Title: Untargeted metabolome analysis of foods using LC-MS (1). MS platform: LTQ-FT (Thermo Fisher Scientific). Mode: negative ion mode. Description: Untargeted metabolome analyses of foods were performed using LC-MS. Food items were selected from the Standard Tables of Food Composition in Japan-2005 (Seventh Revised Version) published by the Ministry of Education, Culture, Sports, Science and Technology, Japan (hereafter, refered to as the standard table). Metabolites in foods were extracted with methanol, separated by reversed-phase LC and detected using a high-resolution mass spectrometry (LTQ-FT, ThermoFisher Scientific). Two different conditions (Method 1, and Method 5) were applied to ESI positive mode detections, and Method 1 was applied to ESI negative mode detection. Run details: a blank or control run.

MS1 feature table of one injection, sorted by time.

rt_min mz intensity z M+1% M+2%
51.69 690.526 2.0e3 - - -
53.51 233.121 2.9e3 1 11 -
56.54 690.514 2.0e3 - - -
57.82 247.137 3.6e3 1 17 -
57.88 690.509 2.1e3 - - -
59.95 613.821 2.0e3 - - -
61.21 690.541 2.0e3 - - -
61.66 261.153 2.6e3 - - -
61.72 690.508 2.1e3 - - -
62.00 690.521 2.2e3 - - -
62.16 613.798 2.1e3 - - -
62.22 261.153 6.5e3 1 16 -
62.61 690.546 2.2e3 - - -
62.61 613.820 2.1e3 - - -
62.66 242.176 4.8e3 1 14 -
63.69 690.560 2.0e3 - - -
64.03 690.528 2.0e3 - - -
65.72 613.852 2.2e3 - - -
65.89 690.538 2.0e3 - - -
66.16 280.983 6.4e3 1 4 -
66.33 613.807 2.1e3 - - -
66.44 275.168 8.3e3 1 12 3
66.55 690.535 2.2e3 - - -
66.72 285.126 2.8e3 1 16 -
67.27 289.184 2.0e3 - - -
67.50 289.184 2.3e3 - - -
67.72 613.811 2.0e3 - - -
67.78 289.184 2.5e3 - - -
68.84 690.514 2.2e3 - - -
68.84 613.795 2.1e3 - - -
69.12 690.497 2.1e3 - - -
70.33 690.515 2.1e3 - - -
70.50 271.173 2.2e3 1 22 10
70.55 289.184 9.0e3 1 13 -
70.61 347.226 2.7e3 1 18 -
70.72 690.527 2.1e3 - - -
70.72 613.803 2.0e3 - - -
70.83 353.215 2.0e3 1 25 -
71.50 613.788 2.1e3 - - -
71.61 613.796 2.0e3 - - -
72.06 353.215 2.1e3 - - -
72.06 357.247 2.1e3 1 18 -
72.87 628.014 2.7e3 - - -
72.91 251.071 1.8e6 1 0 -
72.91 1138.436 4.2e3 1 53 -
72.96 844.115 1.4e4 1 56 25
72.96 690.482 6.6e3 - - -
72.96 613.776 4.7e3 - - -
72.96 789.126 4.3e3 - - -
72.96 552.404 3.6e3 - - -
72.96 394.572 2.9e3 - - -
72.96 394.568 2.7e3 - - -
72.96 424.921 2.6e3 - - -
73.00 613.786 8.0e3 - - -
73.00 394.581 4.3e3 - - -
73.00 932.325 4.2e3 1 79 -
73.00 460.340 3.7e3 - - -
73.00 916.330 3.3e3 - - -
73.04 613.811 1.1e4 - - -
73.04 552.429 7.3e3 - - -
73.04 603.074 6.2e3 - - -
73.04 394.595 5.6e3 - - -
73.04 460.358 4.3e3 - - -
73.04 502.209 3.8e3 - - -
73.04 1118.878 3.4e3 - - -
73.04 520.091 3.1e3 - - -
73.04 965.318 3.0e3 - - -
73.04 397.001 2.7e3 - - -
73.07 251.068 2.1e4 - - -
73.07 251.067 1.0e4 - - -
73.07 502.194 5.9e3 - - -
73.07 648.072 5.0e3 1 42 -
73.07 560.760 4.9e3 - - -
73.07 840.148 4.4e3 - - -
73.07 448.261 3.4e3 - - -
73.07 520.971 3.1e3 - - -
73.07 670.713 2.5e3 - - -
73.07 250.488 2.3e3 - - -
73.07 1060.162 2.2e3 - - -
73.07 711.657 2.2e3 - - -
73.07 222.068 2.0e3 - - -
73.11 690.508 1.6e4 - - -
73.11 613.790 1.5e4 - - -
73.11 789.150 1.1e4 - - -
73.11 552.412 9.7e3 - - -
73.11 1058.222 9.1e3 1 87 -
73.11 424.934 8.8e3 - - -
73.11 394.583 8.1e3 - - -
73.11 586.072 6.3e3 - - -
73.11 1343.896 6.1e3 - - -
73.11 920.674 6.1e3 - - -
73.11 460.346 6.0e3 - - -
73.11 394.577 3.6e3 - - -
73.11 1060.175 3.6e3 - - -
73.11 750.995 3.3e3 - - -
73.11 311.168 3.2e3 - - -
73.11 424.927 2.9e3 - - -
73.11 387.927 2.7e3 - - -
73.11 251.080 2.6e3 - - -
73.11 251.656 2.5e3 - - -
73.11 251.062 2.4e3 - - -
73.11 502.180 2.2e3 - - -
73.14 251.071 3.5e6 1 9 1
73.14 1060.217 1.7e5 1 69 25
73.14 503.150 8.5e4 1 33 5
73.14 750.211 1.5e4 - - -
73.14 614.745 1.4e4 - - -
73.14 747.092 1.2e4 - - -
73.14 560.323 1.1e4 - - -
73.14 748.648 1.1e4 - - -
73.14 297.077 1.1e4 - - -
73.14 481.136 8.5e3 - - -
73.14 847.078 8.2e3 - - -
73.14 518.840 7.4e3 - - -
73.14 839.168 7.4e3 - - -
73.14 480.493 5.9e3 - - -
73.14 674.488 5.9e3 - - -
73.14 841.131 5.4e3 - - -
73.14 450.508 5.2e3 - - -
73.14 519.590 5.2e3 - - -
73.14 749.428 4.5e3 - - -
73.14 1109.141 4.4e3 - - -
73.14 480.172 3.9e3 - - -
73.14 520.342 3.8e3 - - -
73.14 449.944 3.5e3 - - -
73.14 745.543 3.3e3 - - -
73.14 527.074 3.3e3 - - -
73.14 368.286 3.1e3 - - -
73.14 451.073 3.1e3 - - -
73.14 604.078 3.0e3 - - -
73.14 449.381 3.0e3 - - -
73.14 450.790 2.6e3 - - -
73.14 1198.384 2.5e3 - - -
73.14 250.063 2.4e3 - - -
73.14 288.051 2.4e3 - - -
73.14 249.007 2.1e3 - - -
73.18 843.104 1.7e4 - - -
73.18 964.837 1.6e4 - - -
73.18 690.526 1.6e4 - - -
73.18 517.719 1.5e4 - - -
73.18 562.956 1.5e4 - - -
73.18 962.254 1.4e4 - - -
73.18 519.215 1.4e4 1 27 -
73.18 612.650 1.3e4 - - -
73.18 967.433 1.3e4 - - -
73.18 562.076 1.3e4 - - -
73.18 677.029 1.2e4 - - -
73.18 516.975 1.1e4 - - -
73.18 1124.127 1.1e4 - - -
73.18 959.685 1.1e4 - - -
73.18 561.198 1.1e4 - - -
73.18 789.168 1.1e4 - - -
73.18 673.225 9.6e3 - - -
73.18 552.423 9.5e3 - - -
73.18 675.756 9.4e3 - - -
73.18 563.839 8.9e3 - - -
73.18 610.568 8.1e3 - - -
73.18 846.081 7.9e3 - - -
73.18 1381.016 7.8e3 - - -
73.18 394.591 7.5e3 - - -
73.18 1125.887 7.3e3 - - -
73.18 671.966 7.3e3 - - -
73.18 424.945 6.9e3 - - -
73.18 293.176 6.6e3 - - -
73.18 518.466 6.4e3 - - -
73.18 613.696 6.3e3 - - -
73.18 845.086 6.3e3 - - -
73.18 615.798 6.2e3 - - -
73.18 751.780 6.2e3 - - -
73.18 966.133 5.9e3 - - -
73.18 482.104 5.8e3 - - -
73.18 644.078 5.8e3 1 46 -
73.18 460.354 5.8e3 - - -
73.18 520.719 5.8e3 - - -
73.18 483.076 5.7e3 - - -
73.18 518.092 5.3e3 - - -
73.18 559.451 5.3e3 - - -
73.18 946.304 5.2e3 1 60 -
73.18 564.725 4.7e3 - - -
73.18 561.637 4.6e3 - - -
73.18 611.607 4.3e3 - - -
73.18 481.781 4.3e3 - - -
73.18 852.149 4.2e3 - - -
73.18 185.595 4.1e3 - - -
73.18 480.814 4.0e3 - - -
73.18 517.347 4.0e3 - - -
73.18 251.064 3.9e3 - - -
73.18 516.232 3.7e3 - - -
73.18 517.595 3.6e3 - - -
73.18 516.727 3.3e3 - - -
73.18 559.887 3.0e3 - - -
73.18 450.226 2.7e3 - - -
73.18 353.012 2.6e3 - - -
73.18 251.081 2.5e3 - - -
73.18 251.060 2.2e3 - - -
73.18 789.107 2.0e3 - - -
73.21 854.144 4.4e4 1 63 -
73.21 613.801 1.5e4 - - -
73.21 1120.622 1.2e4 - - -
73.21 1127.653 1.0e4 - - -
73.21 330.980 1.0e4 - - -
73.21 1122.372 8.5e3 - - -
73.21 483.726 5.9e3 - - -
73.21 479.851 5.8e3 - - -
73.21 502.203 5.7e3 - - -
73.21 920.691 5.7e3 - - -
73.21 964.314 5.5e3 - - -
73.21 1354.020 5.5e3 - - -
73.21 1348.939 5.3e3 - - -
73.21 1129.424 4.2e3 - - -
73.21 562.515 4.1e3 - - -
73.21 439.219 3.9e3 - - -
73.21 368.282 3.6e3 - - -
73.21 448.540 3.4e3 - - -
73.21 960.967 3.3e3 - - -
73.21 519.966 3.1e3 - - -
73.21 963.544 2.9e3 - - -
73.21 251.079 2.9e3 - - -
73.21 565.614 2.6e3 - - -
73.25 251.074 3.5e4 - - -
73.25 251.075 1.5e4 - - -
73.25 287.048 6.5e3 - - -
73.25 251.076 5.3e3 - - -
73.25 251.077 4.9e3 - - -
73.25 502.208 3.6e3 - - -
73.25 809.147 2.6e3 - - -
73.25 930.311 2.6e3 - - -
73.25 564.281 2.4e3 - - -
73.25 613.833 2.1e3 - - -
73.25 394.976 2.0e3 - - -
73.28 690.545 1.3e4 - - -
73.28 613.820 1.3e4 - - -
73.28 789.193 9.7e3 - - -
73.28 552.438 9.0e3 - - -
73.28 424.956 6.6e3 - - -
73.28 460.363 4.5e3 - - -
73.32 846.112 4.9e3 1 72 -
73.32 502.218 4.3e3 - - -
73.32 289.045 2.8e3 - - -
73.32 1184.406 2.3e3 - - -
73.36 424.949 5.0e3 - - -
73.41 628.014 3.6e3 1 29 70
73.41 1138.435 3.5e3 1 103 -
73.67 251.071 1.7e5 - - -
73.67 690.575 2.7e3 - - -
73.67 789.226 2.0e3 - - -
74.08 251.071 4.3e4 - - -
74.08 353.215 2.1e3 - - -
74.14 690.539 2.4e3 - - -
74.14 613.821 2.2e3 - - -
74.79 251.072 1.9e4 - - -
74.79 303.200 1.2e4 1 12 5
75.11 690.510 2.0e3 - - -
75.22 613.797 2.1e3 - - -
75.38 613.806 2.2e3 - - -
75.38 371.226 2.1e3 - - -
75.38 690.531 2.0e3 - - -
75.49 690.545 2.2e3 - - -
75.49 613.824 2.0e3 - - -
75.60 690.519 2.2e3 - - -
76.09 357.247 2.3e3 1 23 -
76.15 447.134 1.4e4 1 17 -
76.20 353.215 2.1e3 - - -
76.42 251.071 7.9e3 - - -
76.42 371.226 2.1e3 - - -
76.65 690.544 2.5e3 - - -
76.70 613.820 2.5e3 - - -
76.75 690.553 2.1e3 - - -
77.13 613.835 2.1e3 - - -
77.19 690.562 2.1e3 - - -
77.30 353.215 2.1e3 - - -
77.41 690.541 2.4e3 - - -
77.41 613.816 2.3e3 - - -
77.52 690.565 2.1e3 - - -
77.62 339.236 2.1e3 1 21 -
77.73 357.247 3.1e3 - - -
77.84 371.226 2.2e3 - - -
77.90 613.819 2.4e3 - - -
77.95 690.545 2.5e3 - - -
78.06 269.131 2.9e3 1 16 -
78.28 339.236 2.1e3 1 24 -
78.28 613.844 2.0e3 - - -
78.39 389.237 2.7e3 - - -
78.67 339.236 2.4e3 1 19 -
78.95 325.184 2.3e3 - - -
79.01 317.215 1.0e4 1 16 -
79.06 299.205 2.1e3 - - -
79.23 690.542 2.2e3 - - -
79.23 613.810 2.1e3 - - -
79.28 690.518 2.3e3 - - -
79.28 613.796 2.2e3 - - -
79.61 339.236 2.4e3 - - -
79.78 251.071 3.6e3 - - -
79.84 311.169 2.2e3 - - -
80.17 380.977 1.7e4 1 8 -
80.17 444.973 2.8e3 1 11 -
80.49 690.545 2.0e3 - - -
80.54 613.808 2.3e3 - - -
80.60 690.532 2.4e3 - - -
80.93 325.184 2.1e3 - - -
81.21 339.236 2.7e3 - - -
81.48 339.236 2.9e3 - - -
81.54 690.525 2.1e3 - - -
81.76 690.494 2.0e3 - - -
82.03 357.247 4.9e3 - - -
82.25 421.263 2.2e3 - - -
82.58 690.513 2.7e3 - - -
82.58 613.784 2.4e3 - - -
82.84 229.181 2.2e3 1 17 -
83.17 690.509 2.2e3 - - -
83.23 331.231 2.7e3 1 18 -
83.40 313.239 2.0e3 - - -
83.56 407.266 2.3e3 1 17 -
83.89 421.263 2.5e3 - - -
84.11 690.536 2.4e3 - - -
84.11 613.814 2.3e3 - - -
84.39 690.521 2.1e3 - - -
84.39 613.802 2.0e3 - - -
84.55 325.184 2.9e3 - - -
84.55 421.263 2.7e3 - - -
84.61 690.504 2.0e3 - - -
84.72 613.795 2.1e3 - - -
84.88 339.236 4.3e3 - - -
84.88 353.215 2.7e3 - - -
84.88 277.145 2.2e3 - - -
85.10 357.247 7.1e3 - - -
85.33 339.200 2.0e3 1 20 -
85.55 690.540 2.1e3 - - -
85.72 690.510 2.1e3 - - -
85.94 421.263 2.0e3 - - -
86.11 339.236 3.8e3 1 7 8
86.11 353.215 2.5e3 - - -
86.11 331.249 2.0e3 - - -
87.12 353.215 2.7e3 1 25 -
87.29 494.970 4.4e3 1 11 -
87.40 430.973 2.8e4 1 8 -
87.46 243.197 3.3e3 - - -
87.91 243.197 4.8e3 1 14 -
88.02 313.239 3.6e3 - - -
88.02 613.790 2.1e3 - - -
88.35 690.534 2.8e3 - - -
88.35 613.815 2.7e3 - - -
88.40 613.805 2.6e3 - - -
88.40 784.448 2.4e3 - - -
88.55 690.546 2.5e3 - - -
88.55 613.822 2.2e3 - - -
88.82 690.534 2.5e3 - - -
88.98 690.518 2.5e3 - - -
88.98 613.795 2.5e3 - - -
89.13 690.498 2.1e3 - - -
89.13 613.778 2.0e3 - - -
89.24 690.508 2.1e3 - - -
89.24 613.783 2.0e3 - - -
89.45 407.266 3.7e3 - - -
89.51 690.515 2.0e3 - - -
89.61 339.236 3.4e3 - - -
89.72 331.249 3.3e3 - - -
89.89 359.262 3.1e3 - - -
89.89 339.200 2.1e3 - - -
90.17 331.249 4.9e3 1 20 -
90.17 339.236 4.0e3 - - -
90.33 313.239 4.1e3 - - -
90.33 325.184 3.6e3 - - -
90.68 343.267 2.0e3 1 23 -
90.85 339.236 4.0e3 - - -
90.85 339.200 2.1e3 - - -
91.07 359.262 4.3e3 - - -
91.07 299.259 2.2e3 - - -
91.24 339.236 4.0e3 - - -
91.24 357.247 3.5e3 - - -
91.47 359.262 7.9e3 1 16 -
91.59 613.784 2.1e3 - - -
91.64 690.527 2.1e3 - - -
91.70 425.240 4.1e3 - - -
91.75 339.200 2.2e3 - - -
91.86 690.533 2.1e3 - - -
91.97 313.239 4.3e3 - - -
91.97 339.236 3.4e3 - - -
92.02 311.169 4.5e3 - - -
92.19 339.236 3.5e3 1 25 -
92.30 613.828 2.0e3 - - -
92.42 311.169 4.9e3 1 18 -
92.42 313.239 2.5e3 - - -
92.53 257.212 4.9e3 1 18 -
92.64 299.259 2.2e3 - - -
92.70 690.529 2.1e3 - - -
92.97 339.200 2.4e3 - - -
93.14 271.228 6.6e3 - - -
93.14 357.247 3.6e3 - - -
93.25 613.835 2.0e3 - - -
93.52 339.200 2.8e3 - - -
93.52 299.259 2.4e3 - - -
93.58 343.268 2.2e3 - - -
93.63 339.236 4.0e3 1 23 -
93.75 407.266 6.3e3 - - -
93.75 325.184 4.2e3 - - -
93.91 339.200 2.7e3 - - -
93.97 613.818 3.1e3 - - -
94.02 785.452 2.6e3 - - -
94.02 524.193 2.5e3 - - -
